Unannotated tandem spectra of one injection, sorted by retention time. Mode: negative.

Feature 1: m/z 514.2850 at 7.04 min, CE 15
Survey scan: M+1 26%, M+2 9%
m/z 124.0068: 11, m/z 514.2850: 1000

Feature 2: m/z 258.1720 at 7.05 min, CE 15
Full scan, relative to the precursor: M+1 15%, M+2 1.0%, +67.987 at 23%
m/z 76.0298: 219, m/z 79.0559: 329, m/z 95.9526: 288, m/z 107.0504: 349, m/z 117.0341: 319, m/z 118.9408: 1000, m/z 118.9455: 185, m/z 119.0888: 228, m/z 121.9294: 229, m/z 137.0953: 160, m/z 149.9089: 439, m/z 156.8931: 150, m/z 175.0404: 179, m/z 183.0833: 299, m/z 212.0562: 229, m/z 218.1206: 160, m/z 227.0323: 209, m/z 244.0605: 160, m/z 246.0348: 229

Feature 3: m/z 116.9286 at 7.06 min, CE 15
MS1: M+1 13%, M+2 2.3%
m/z 63.9096: 77, m/z 99.9255: 1000, m/z 99.9286: 277, m/z 100.9269: 74, m/z 101.9231: 59, m/z 116.9283: 59

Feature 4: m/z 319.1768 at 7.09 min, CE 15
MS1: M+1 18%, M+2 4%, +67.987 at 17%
m/z 102.0112: 567, m/z 107.0377: 623, m/z 118.9398: 336, m/z 127.0395: 623, m/z 135.0438: 434, m/z 137.0216: 567, m/z 147.0475: 341, m/z 150.0934: 935, m/z 165.0591: 512, m/z 172.8872: 479, m/z 235.1695: 601, m/z 239.0700: 590, m/z 241.0878: 345, m/z 250.1467: 467, m/z 251.1231: 1000, m/z 254.8532: 367, m/z 275.0401: 467, m/z 275.1236: 356, m/z 279.1588: 404, m/z 279.1706: 389, m/z 303.1586: 419, m/z 305.1760: 367

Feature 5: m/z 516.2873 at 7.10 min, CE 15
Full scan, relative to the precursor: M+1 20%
m/z 124.0076: 59, m/z 152.9980: 55, m/z 174.9532: 43, m/z 204.0313: 52, m/z 212.1005: 89, m/z 222.0527: 41, m/z 240.0611: 54, m/z 255.9747: 43, m/z 257.0868: 67, m/z 278.0211: 47, m/z 327.2062: 46, m/z 356.1910: 55, m/z 384.1446: 82, m/z 399.1690: 68, m/z 411.8073: 46, m/z 427.1370: 46, m/z 435.2083: 46, m/z 451.1959: 41, m/z 473.1407: 56, m/z 480.1733: 50, m/z 491.2278: 48, m/z 516.2858: 1000

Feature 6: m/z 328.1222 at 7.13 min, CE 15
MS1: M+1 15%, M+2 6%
m/z 79.9566: 21, m/z 109.0283: 22, m/z 118.9446: 22, m/z 123.0067: 25, m/z 123.0826: 20, m/z 129.0907: 30, m/z 145.0648: 27, m/z 148.0443: 20, m/z 177.1267: 48, m/z 183.1247: 23, m/z 197.1175: 29, m/z 199.1355: 22, m/z 225.1290: 23, m/z 231.0883: 19, m/z 237.1124: 37, m/z 239.2128: 20, m/z 262.1115: 25, m/z 286.0718: 25, m/z 292.2280: 27, m/z 313.2272: 22, m/z 316.0020: 32, m/z 328.1228: 1000

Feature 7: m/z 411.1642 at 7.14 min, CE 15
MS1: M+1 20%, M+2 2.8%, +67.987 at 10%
m/z 102.9336: 451, m/z 113.0232: 593, m/z 124.0071: 929, m/z 164.0190: 1000, m/z 179.0386: 434, m/z 181.0514: 319, m/z 187.1081: 345, m/z 207.1723: 602, m/z 237.1118: 345, m/z 245.1172: 478, m/z 261.2247: 354, m/z 270.0491: 362, m/z 292.7534: 336, m/z 296.1958: 602, m/z 298.0533: 381, m/z 298.9166: 372, m/z 332.1653: 575, m/z 342.1391: 416, m/z 343.1713: 469, m/z 344.1597: 301, m/z 362.1685: 655, m/z 401.4475: 434

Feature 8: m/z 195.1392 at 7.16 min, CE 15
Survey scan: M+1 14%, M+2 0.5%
m/z 71.0500: 290, m/z 96.9596: 393, m/z 109.0135: 352, m/z 116.9284: 373, m/z 119.0530: 559, m/z 159.8876: 400, m/z 159.8938: 1000, m/z 176.8976: 642, m/z 177.9000: 414

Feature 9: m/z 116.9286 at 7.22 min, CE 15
m/z 55.1755: 88, m/z 99.9257: 1000, m/z 100.9262: 423, m/z 116.9290: 561

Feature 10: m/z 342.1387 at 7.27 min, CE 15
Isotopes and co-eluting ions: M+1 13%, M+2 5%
m/z 79.9551: 31, m/z 106.9808: 85, m/z 107.0921: 30, m/z 108.9781: 32, m/z 117.9203: 25, m/z 124.0083: 75, m/z 126.0063: 39, m/z 178.1331: 27, m/z 193.1580: 27, m/z 199.0050: 43, m/z 206.8988: 35, m/z 213.1216: 37, m/z 220.0086: 25, m/z 232.0667: 41, m/z 257.0010: 25, m/z 268.1039: 26, m/z 285.0625: 30, m/z 287.0888: 26, m/z 288.0828: 41, m/z 313.0994: 32, m/z 314.1334: 29, m/z 342.1390: 1000

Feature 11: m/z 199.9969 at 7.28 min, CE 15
m/z 89.0249: 676, m/z 91.0570: 559, m/z 95.0118: 323, m/z 99.9269: 265, m/z 119.0486: 539, m/z 119.0526: 526, m/z 121.0290: 1000, m/z 122.0346: 323, m/z 133.1332: 147, m/z 139.1145: 579, m/z 145.0284: 177, m/z 173.0974: 147

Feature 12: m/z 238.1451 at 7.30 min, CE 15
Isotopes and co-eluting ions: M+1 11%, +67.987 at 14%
m/z 74.0235: 269, m/z 99.9263: 365, m/z 118.9290: 577, m/z 127.9104: 1000, m/z 131.0513: 827, m/z 132.0547: 365, m/z 132.9021: 289, m/z 136.1140: 500, m/z 148.8974: 404, m/z 157.0584: 558, m/z 157.1050: 731, m/z 160.0382: 308, m/z 163.1131: 481, m/z 180.1372: 558, m/z 195.0442: 308, m/z 219.8554: 308, m/z 220.8590: 404, m/z 235.1294: 462

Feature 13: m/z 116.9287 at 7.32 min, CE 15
m/z 64.0565: 1000, m/z 64.0907: 40, m/z 75.9631: 123, m/z 82.9943: 46, m/z 98.9801: 60, m/z 99.8801: 43, m/z 99.9264: 488, m/z 100.0426: 169, m/z 100.9263: 143, m/z 101.9224: 43, m/z 103.8996: 146, m/z 107.9499: 54, m/z 116.9276: 404

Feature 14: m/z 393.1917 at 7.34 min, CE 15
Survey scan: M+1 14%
m/z 151.0446: 285, m/z 178.0003: 311, m/z 193.0508: 317, m/z 196.0754: 369, m/z 207.0697: 311, m/z 210.0524: 363, m/z 221.1541: 505, m/z 232.0678: 279, m/z 237.0715: 388, m/z 246.0798: 382, m/z 249.1137: 421, m/z 260.8762: 751, m/z 264.1010: 688, m/z 265.1417: 499, m/z 277.1411: 505, m/z 281.1405: 563, m/z 308.1261: 1000, m/z 310.1381: 445, m/z 331.1507: 369, m/z 335.1496: 317, m/z 344.7200: 304, m/z 393.1867: 355

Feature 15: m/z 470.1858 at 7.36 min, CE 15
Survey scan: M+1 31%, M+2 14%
m/z 113.0248: 50, m/z 150.9955: 35, m/z 241.8728: 41, m/z 244.0242: 34, m/z 249.1106: 40, m/z 257.0815: 45, m/z 287.0810: 47, m/z 290.8012: 49, m/z 325.1378: 38, m/z 334.1917: 36, m/z 335.1916: 34, m/z 343.9438: 38, m/z 344.1551: 1000, m/z 345.1566: 260, m/z 346.1486: 50, m/z 347.1191: 36, m/z 376.0512: 35, m/z 396.0205: 43, m/z 424.0439: 38, m/z 435.1996: 40, m/z 439.2798: 45, m/z 470.1854: 64

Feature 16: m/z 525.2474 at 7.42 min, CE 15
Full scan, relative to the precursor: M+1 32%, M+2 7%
m/z 111.0453: 40, m/z 116.9275: 21, m/z 141.0556: 139, m/z 152.0147: 25, m/z 186.9290: 32, m/z 207.1389: 78, m/z 233.1186: 59, m/z 251.1289: 1000, m/z 251.2752: 21, m/z 252.1329: 204, m/z 269.0444: 30, m/z 273.0757: 315, m/z 353.0338: 150, m/z 449.1127: 42, m/z 525.2498: 109

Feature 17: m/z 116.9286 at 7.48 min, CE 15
m/z 53.9217: 170, m/z 99.9198: 127, m/z 99.9262: 1000, m/z 116.9276: 961, m/z 116.9316: 546

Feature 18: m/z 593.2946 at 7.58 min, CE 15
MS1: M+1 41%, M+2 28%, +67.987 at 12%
m/z 152.9951: 1000, m/z 186.9311: 127, m/z 223.0017: 119, m/z 241.0131: 466, m/z 249.1169: 233, m/z 260.1401: 182, m/z 277.2177: 944, m/z 277.9131: 119, m/z 279.2293: 703, m/z 279.2360: 799, m/z 280.2365: 207, m/z 287.7686: 152, m/z 315.0493: 326, m/z 335.0202: 203, m/z 368.1316: 152, m/z 375.0857: 317, m/z 383.0047: 174, m/z 414.2329: 127, m/z 428.0044: 203, m/z 437.9536: 131, m/z 538.2399: 449, m/z 546.2542: 131

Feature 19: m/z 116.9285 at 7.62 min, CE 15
m/z 64.9696: 81, m/z 99.9259: 1000, m/z 101.9251: 54, m/z 104.1273: 50, m/z 116.9278: 461

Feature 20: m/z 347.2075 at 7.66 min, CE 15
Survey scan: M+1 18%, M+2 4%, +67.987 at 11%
m/z 79.9574: 137, m/z 81.9520: 27, m/z 87.1078: 37, m/z 106.9791: 26, m/z 106.9838: 28, m/z 113.0236: 85, m/z 124.0074: 1000, m/z 125.0043: 39, m/z 125.0122: 44, m/z 126.0019: 25, m/z 150.0290: 28, m/z 191.0725: 31, m/z 191.1436: 48, m/z 228.9398: 27, m/z 238.0507: 257, m/z 240.2219: 32, m/z 269.0450: 95, m/z 271.0600: 37, m/z 279.2006: 106, m/z 286.9515: 24, m/z 329.1968: 32, m/z 347.2075: 417

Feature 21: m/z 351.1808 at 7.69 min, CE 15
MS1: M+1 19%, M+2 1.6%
m/z 54.8981: 230, m/z 80.1161: 203, m/z 135.0549: 197, m/z 137.0237: 195, m/z 137.0300: 451, m/z 141.0930: 493, m/z 188.8582: 203, m/z 191.1413: 586, m/z 195.1375: 249, m/z 218.8692: 296, m/z 221.1544: 449, m/z 238.0463: 947, m/z 238.0524: 1000, m/z 239.0528: 351, m/z 240.0602: 258, m/z 253.1506: 230, m/z 261.1985: 181, m/z 273.0727: 328, m/z 273.1122: 214, m/z 279.1981: 590, m/z 335.2237: 203, m/z 351.1854: 821

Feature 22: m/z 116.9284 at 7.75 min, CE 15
m/z 99.9261: 1000, m/z 100.9256: 114, m/z 101.9252: 259, m/z 104.8684: 58, m/z 116.9285: 429

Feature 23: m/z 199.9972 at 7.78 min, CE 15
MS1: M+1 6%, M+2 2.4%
m/z 79.9574: 197, m/z 119.0504: 284, m/z 121.0303: 1000, m/z 121.1062: 79, m/z 133.0284: 75, m/z 139.1117: 96, m/z 145.9682: 184, m/z 158.0460: 113

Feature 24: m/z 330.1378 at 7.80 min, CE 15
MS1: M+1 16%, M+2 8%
m/z 79.9568: 44, m/z 106.9789: 28, m/z 107.0517: 14, m/z 124.0084: 53, m/z 155.0711: 26, m/z 161.0984: 12, m/z 178.1322: 16, m/z 179.1450: 29, m/z 193.1265: 12, m/z 247.1337: 31, m/z 250.7412: 14, m/z 253.0517: 100, m/z 262.0879: 19, m/z 263.2080: 18, m/z 265.1450: 161, m/z 266.2422: 36, m/z 278.8578: 16, m/z 282.2435: 19, m/z 283.1771: 18, m/z 295.2429: 13, m/z 328.0291: 16, m/z 330.1381: 1000

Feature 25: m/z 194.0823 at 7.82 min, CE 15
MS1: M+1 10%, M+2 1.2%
m/z 123.0091: 345, m/z 127.9804: 287, m/z 135.0094: 828, m/z 159.8939: 914, m/z 171.0453: 604, m/z 176.8982: 569, m/z 194.0823: 1000

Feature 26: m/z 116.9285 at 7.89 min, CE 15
m/z 73.0812: 53, m/z 99.9249: 1000, m/z 100.9257: 222, m/z 101.9208: 54, m/z 116.9280: 43

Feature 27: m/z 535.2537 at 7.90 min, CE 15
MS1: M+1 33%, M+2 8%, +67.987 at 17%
m/z 152.1167: 125, m/z 168.0094: 202, m/z 188.0742: 145, m/z 251.1254: 265, m/z 269.0258: 145, m/z 279.0645: 135, m/z 287.0877: 145, m/z 294.2011: 202, m/z 340.0835: 187, m/z 346.7397: 208, m/z 350.0470: 140, m/z 355.0313: 337, m/z 377.9507: 130, m/z 381.2009: 176, m/z 385.2192: 1000, m/z 385.2294: 336, m/z 399.1466: 135, m/z 452.1175: 239, m/z 454.2222: 197, m/z 459.0965: 187, m/z 469.0571: 135, m/z 535.2562: 389

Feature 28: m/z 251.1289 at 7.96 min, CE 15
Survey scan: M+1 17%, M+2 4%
m/z 97.0670: 172, m/z 116.9257: 99, m/z 118.9403: 93, m/z 121.0288: 161, m/z 132.0550: 142, m/z 137.0214: 223, m/z 141.0574: 161, m/z 142.9411: 229, m/z 155.0509: 105, m/z 171.0428: 111, m/z 173.0972: 287, m/z 182.0573: 136, m/z 191.0358: 124, m/z 191.2233: 210, m/z 197.0594: 229, m/z 206.9896: 241, m/z 207.0450: 161, m/z 207.1375: 99, m/z 208.0517: 217, m/z 223.0470: 142, m/z 233.1161: 198, m/z 251.1281: 1000

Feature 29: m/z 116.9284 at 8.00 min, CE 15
m/z 83.9317: 162, m/z 99.9266: 1000, m/z 100.9263: 422, m/z 101.9241: 69, m/z 101.9317: 78, m/z 116.9272: 662

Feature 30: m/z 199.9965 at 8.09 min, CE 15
m/z 85.9455: 90, m/z 93.0346: 200, m/z 112.9696: 97, m/z 121.0296: 1000, m/z 122.0323: 97, m/z 165.8667: 323, m/z 169.0639: 110

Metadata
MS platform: Waters SYNAPT G2-S
